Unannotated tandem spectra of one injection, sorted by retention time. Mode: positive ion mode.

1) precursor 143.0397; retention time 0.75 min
strong (>30%): 113.9639 72.9377 56.9429
medium (5-30%): 131.9741 122.0193 120.0238 118.9429 97.9691 90.9481 84.9601

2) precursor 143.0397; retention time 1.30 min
strong (>30%): 113.9638 72.9377 56.9429
medium (5-30%): 131.9744 122.0194 120.0236 118.9618 97.9691 90.9481 84.9602

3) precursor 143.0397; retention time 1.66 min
strong (>30%): 113.9639 72.9377 56.9430
medium (5-30%): 131.9744 122.0194 120.0236 97.9692 90.9482 84.9602 74.9534

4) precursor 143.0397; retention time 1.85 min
strong (>30%): 113.9639 84.9602 72.9377 56.9430
medium (5-30%): 131.9744 122.0194 120.0238 97.9692 90.9482 82.9424

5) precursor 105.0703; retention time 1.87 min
strong (>30%): 58.0659
medium (5-30%): 60.0451
weak (<5%): 105.0698 97.0080 86.0605 79.0547 59.0692 56.9655

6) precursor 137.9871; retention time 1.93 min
strong (>30%): 116.9662 80.9456
medium (5-30%): 137.9867 115.9701 114.9712 98.9560 91.0546 79.9494 78.9503 74.0970

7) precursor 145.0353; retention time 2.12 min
strong (>30%): 122.0193
medium (5-30%): 124.0151 121.9663 118.0654 104.0089 84.9602 78.9975 60.9872
weak (<5%): 120.0235

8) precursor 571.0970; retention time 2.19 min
strong (>30%): 301.0724
medium (5-30%): 302.0754 293.0133

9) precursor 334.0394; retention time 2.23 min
strong (>30%): 293.0133
medium (5-30%): 294.0161 274.0916 229.1093 201.1145
weak (<5%): 332.0942 295.0089 121.0285

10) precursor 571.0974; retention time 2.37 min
strong (>30%): 301.0724
medium (5-30%): 302.0753 293.0132

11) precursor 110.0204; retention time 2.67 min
strong (>30%): 88.0046 87.0045
medium (5-30%): 97.0099 89.0024 78.9994 77.9993
weak (<5%): 86.0067

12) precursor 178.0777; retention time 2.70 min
strong (>30%): 178.0776 149.0233
medium (5-30%): 155.9747 150.0266 121.0286 119.0493 91.0546 56.9655
weak (<5%): 88.0220 58.0658

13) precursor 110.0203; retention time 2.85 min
strong (>30%): 88.0047 87.0045
medium (5-30%): 97.0099 89.0024 78.9995 77.9993

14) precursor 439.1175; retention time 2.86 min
strong (>30%): 398.0905 316.0851 298.0746
medium (5-30%): 416.1007 399.0937 339.1006 317.0888 276.0900 268.0948 258.0801

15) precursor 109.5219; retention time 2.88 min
strong (>30%): 88.0046 87.0045
medium (5-30%): 97.0098 78.9995 77.9992

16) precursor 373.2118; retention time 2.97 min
strong (>30%): 268.0963 60.0815
medium (5-30%): 314.1382 286.1075 283.2625 269.0996 268.2626 212.1068 60.0563 59.0611

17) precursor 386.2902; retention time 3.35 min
strong (>30%): 171.0138 153.0033
medium (5-30%): 363.2739 345.2632 338.3411 267.1435 249.1333 194.0298 155.0188 137.0085

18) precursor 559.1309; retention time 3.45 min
strong (>30%): 559.1302
weak (<5%): 318.8302 113.1157 80.9484 71.0860

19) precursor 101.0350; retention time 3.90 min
strong (>30%): 59.0611
medium (5-30%): 101.0349 99.0557 60.0451 56.0502
weak (<5%): 87.0683 58.0659

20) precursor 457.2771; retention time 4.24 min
strong (>30%): 457.2791
medium (5-30%): 423.9519 386.0980 314.8089 184.8892 89.0602 80.9482 66.0696 57.0707

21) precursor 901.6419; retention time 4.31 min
strong (>30%): 901.6393
medium (5-30%): 311.2932
weak (<5%): 656.8698 312.2940 100.9092 89.0603 81.0704 71.0861 69.0243

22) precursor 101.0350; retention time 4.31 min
strong (>30%): 59.0611
medium (5-30%): 101.0349 99.0557 60.0451 58.0659 56.0502
weak (<5%): 82.0656 58.0295

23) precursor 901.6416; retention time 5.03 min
strong (>30%): 901.6383
weak (<5%): 311.2941 167.2380 100.7585 81.7277 63.6522

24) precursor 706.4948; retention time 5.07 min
strong (>30%): 663.4523 607.3925 495.2660 439.2026 383.1403 327.0778 57.0707
medium (5-30%): 551.3272 496.2699 251.0465

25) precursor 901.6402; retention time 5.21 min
strong (>30%): 901.6393
weak (<5%): 717.8270 618.2057 198.0269 155.0195 155.0072 109.8822 109.1010 69.0705

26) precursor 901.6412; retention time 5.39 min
strong (>30%): 901.6404
weak (<5%): 344.7781 289.5284 201.6548 191.1442 137.6183 90.5052 74.5029 70.7417 65.6002

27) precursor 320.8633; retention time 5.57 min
strong (>30%): 319.1665 184.8889
medium (5-30%): 252.8759 185.8892
weak (<5%): 319.1349 91.0545

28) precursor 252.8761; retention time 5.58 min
strong (>30%): 184.8889
medium (5-30%): 185.8891

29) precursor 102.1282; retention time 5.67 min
strong (>30%): 59.0611
medium (5-30%): 102.1281 87.0683 74.0970 60.0451 58.0659
weak (<5%): 85.0289 57.0706

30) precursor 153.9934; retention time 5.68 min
strong (>30%): 115.9642 112.0181 111.0204 89.0024 88.0047
medium (5-30%): 133.9746 117.9596 100.0146 79.9971 78.9994

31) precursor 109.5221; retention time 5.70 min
strong (>30%): 88.0047
medium (5-30%): 97.0098 87.0043 78.9994 77.9993

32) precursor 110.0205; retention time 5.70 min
strong (>30%): 88.0047
medium (5-30%): 97.0099 89.0023 87.0046 78.9995 77.9994

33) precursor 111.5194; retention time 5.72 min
strong (>30%): 89.0024 88.0047 87.0045
medium (5-30%): 98.0075 97.0099 90.0009 78.9994 77.9993

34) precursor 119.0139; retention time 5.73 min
strong (>30%): 76.9336 59.0737 58.0659
medium (5-30%): 115.9644 113.9639 94.9439 91.0546 72.0814
weak (<5%): 78.9311 60.0771

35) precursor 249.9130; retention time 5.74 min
strong (>30%): 226.8972 203.8812 125.0908 124.0871
medium (5-30%): 249.9131 227.8976 217.8606 204.9283 204.8811 185.8702

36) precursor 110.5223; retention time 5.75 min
strong (>30%): 89.0024 88.0047 87.0045 77.9993
medium (5-30%): 98.0078 97.0098 79.9972 78.9994

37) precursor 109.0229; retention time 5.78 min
strong (>30%): 88.0047 87.0045 77.9993
medium (5-30%): 97.0099 96.0099 78.9995
weak (<5%): 86.0070

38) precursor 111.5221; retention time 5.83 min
strong (>30%): 89.0023 88.0046 87.0045 77.9993
medium (5-30%): 98.0075 97.0097 78.9994
weak (<5%): 110.0203 79.9970

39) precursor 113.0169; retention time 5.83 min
strong (>30%): 89.0024 88.0046
medium (5-30%): 98.0076 97.0098 90.0010 79.9970 78.9995 72.9377

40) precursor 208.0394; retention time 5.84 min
strong (>30%): 115.9642 84.9601
medium (5-30%): 184.0015 165.9907 143.9969 125.9863 117.9597 116.9724
weak (<5%): 156.9906 102.9705

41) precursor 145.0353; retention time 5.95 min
strong (>30%): 123.9644 122.0193 121.9663 62.9297
medium (5-30%): 120.9650 105.9540 103.9558 84.9602 64.9279
weak (<5%): 145.0353

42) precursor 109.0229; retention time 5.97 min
strong (>30%): 87.0045 77.9993
medium (5-30%): 88.0047 86.0068

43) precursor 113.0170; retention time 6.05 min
strong (>30%): 89.0024 88.0046 72.9377
medium (5-30%): 98.0076 97.0098 90.9481 90.0012 79.9971 78.9995 69.0341

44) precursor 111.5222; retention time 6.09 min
strong (>30%): 87.0045 77.9993
medium (5-30%): 97.0099 89.0024 88.0047
weak (<5%): 78.9994

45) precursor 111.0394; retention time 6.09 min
strong (>30%): 87.0045 77.9993
medium (5-30%): 97.0098 89.0024 88.0046
weak (<5%): 96.0097 78.9993

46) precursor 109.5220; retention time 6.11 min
strong (>30%): 87.0045 77.9993
medium (5-30%): 88.0047 86.0068
weak (<5%): 78.9994

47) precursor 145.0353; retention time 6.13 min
strong (>30%): 123.9645 122.0194 121.9663 62.9298
medium (5-30%): 145.0352 104.0089 103.9558 84.9602 64.9279 60.9872

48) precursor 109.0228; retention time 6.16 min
strong (>30%): 87.0045 77.9993
medium (5-30%): 88.0047 86.0069

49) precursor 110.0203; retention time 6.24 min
strong (>30%): 87.0045 77.9993
medium (5-30%): 88.0047 86.0068
weak (<5%): 89.0025

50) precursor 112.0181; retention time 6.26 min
strong (>30%): 88.0046 87.0045 77.9993 72.9377
medium (5-30%): 97.0100 96.0097 90.9481 89.0023 78.9996

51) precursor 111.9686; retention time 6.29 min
strong (>30%): 88.0047 87.0045 77.9993 72.9377
medium (5-30%): 97.0099 90.9481 89.0024 78.9995
weak (<5%): 70.9422

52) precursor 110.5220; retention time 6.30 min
strong (>30%): 87.0045 77.9993
medium (5-30%): 89.0024 88.0047
weak (<5%): 96.0097 86.0070

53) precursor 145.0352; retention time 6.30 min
strong (>30%): 123.9645 122.0194 121.9663 62.9298
medium (5-30%): 103.9559 84.9602 64.9279 60.9871
weak (<5%): 105.9541 104.0090

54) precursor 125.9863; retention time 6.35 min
strong (>30%): 84.9602
medium (5-30%): 124.0870 102.9487 85.9459 84.9381 67.9355
weak (<5%): 124.0394 102.9706 84.0449 81.0705

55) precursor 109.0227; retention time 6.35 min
strong (>30%): 87.0045 77.9993
medium (5-30%): 88.0046 86.0069

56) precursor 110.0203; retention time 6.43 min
strong (>30%): 87.0045 77.9993
medium (5-30%): 88.0046
weak (<5%): 97.0098 86.0068

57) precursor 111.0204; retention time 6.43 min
strong (>30%): 87.0045 77.9993
medium (5-30%): 89.0025 88.0046
weak (<5%): 96.0097

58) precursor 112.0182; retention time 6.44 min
strong (>30%): 88.0047 87.0045 77.9993 72.9377
medium (5-30%): 97.0098 90.9482 89.0024 78.9995 70.9425 69.0342

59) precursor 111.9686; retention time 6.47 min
strong (>30%): 87.0045 77.9993 72.9377
medium (5-30%): 97.0098 90.9481 89.0025 88.0046 70.9424
weak (<5%): 96.0094 78.9995

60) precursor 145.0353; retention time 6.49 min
strong (>30%): 123.9645 122.0194 121.9663 62.9298
medium (5-30%): 118.0652 104.0089 103.9559 84.9602 64.9279 60.9872

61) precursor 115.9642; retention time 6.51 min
strong (>30%): 72.9377
medium (5-30%): 114.0915 113.9639 90.9481 74.9383 73.9381

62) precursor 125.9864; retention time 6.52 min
strong (>30%): 84.9602
medium (5-30%): 124.0870 85.9459 67.9355
weak (<5%): 124.0394 102.9706 81.0704

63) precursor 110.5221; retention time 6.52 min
strong (>30%): 87.0045 77.9993
medium (5-30%): 96.0097 89.0024 88.0046 86.0068
weak (<5%): 70.9424

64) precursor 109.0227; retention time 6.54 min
strong (>30%): 87.0045 77.9993
medium (5-30%): 88.0045 86.0068

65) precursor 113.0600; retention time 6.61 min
strong (>30%): 72.9377
medium (5-30%): 90.9481 70.9425
weak (<5%): 89.0024

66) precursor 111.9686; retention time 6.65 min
strong (>30%): 88.0046 87.0045 72.9377
medium (5-30%): 97.0098 96.0095 90.9481 89.0024 77.9993 70.9423

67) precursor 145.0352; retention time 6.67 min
strong (>30%): 123.9644 122.0193 121.9663 84.9601 62.9297
medium (5-30%): 118.0654 116.9723 103.9558 64.9279 60.9872

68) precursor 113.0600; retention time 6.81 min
strong (>30%): 72.9377
medium (5-30%): 90.9481 70.9424

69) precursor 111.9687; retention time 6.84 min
strong (>30%): 87.0045 72.9377
medium (5-30%): 90.9481 89.0023 88.0046 77.9994 70.9424
weak (<5%): 71.9408

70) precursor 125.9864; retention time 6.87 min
strong (>30%): 84.9602
medium (5-30%): 124.0870 85.9459 84.9381 67.9355
weak (<5%): 102.9706 102.9485

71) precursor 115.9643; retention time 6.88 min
strong (>30%): 114.0915 72.9377
medium (5-30%): 113.9639 90.9481 74.9382 73.9381 69.0705

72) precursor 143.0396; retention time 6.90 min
strong (>30%): 113.9639 72.9377 56.9430
medium (5-30%): 131.9744 130.9666 118.9428 97.9691 90.9481 84.9601 74.9534

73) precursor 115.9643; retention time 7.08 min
strong (>30%): 114.0915 72.9377
medium (5-30%): 113.9639 90.9481 74.9382 73.9381 69.0705
weak (<5%): 79.0547

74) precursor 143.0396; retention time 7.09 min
strong (>30%): 113.9639 72.9377 56.9430
medium (5-30%): 131.9745 130.9665 118.9428 97.9691 90.9481 84.9601 74.9533

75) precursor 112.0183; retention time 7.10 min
strong (>30%): 72.9377
medium (5-30%): 90.9481 89.0023 88.0047 87.0045 77.9993 71.9409 70.9424
weak (<5%): 97.0098 69.0340

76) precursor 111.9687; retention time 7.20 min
strong (>30%): 72.9377
medium (5-30%): 97.0099 90.9481 89.0025 88.0046 87.0045 77.9993 70.9424 69.0340
weak (<5%): 71.9409

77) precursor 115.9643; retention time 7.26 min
strong (>30%): 114.0915 72.9377
medium (5-30%): 113.9639 90.9481 79.0548 74.9382 73.9382 69.0705
weak (<5%): 70.0657

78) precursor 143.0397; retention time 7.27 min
strong (>30%): 113.9639 72.9377 56.9429
medium (5-30%): 131.9744 122.0193 118.9427 97.9691 90.9481 84.9602 74.9534

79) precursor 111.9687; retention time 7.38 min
strong (>30%): 72.9377
medium (5-30%): 97.0099 90.9481 89.0025 88.0047 87.0045 77.9993 71.9408 70.9424 69.0341

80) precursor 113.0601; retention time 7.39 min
strong (>30%): 72.9377
medium (5-30%): 113.0600 90.9482 89.0023 70.9424 69.0341
weak (<5%): 88.0047

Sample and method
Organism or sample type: Mus musculus
Instrument: Q Exactive
This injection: method: C8 column, positive mode, Q Exactive; run type: standard
Study: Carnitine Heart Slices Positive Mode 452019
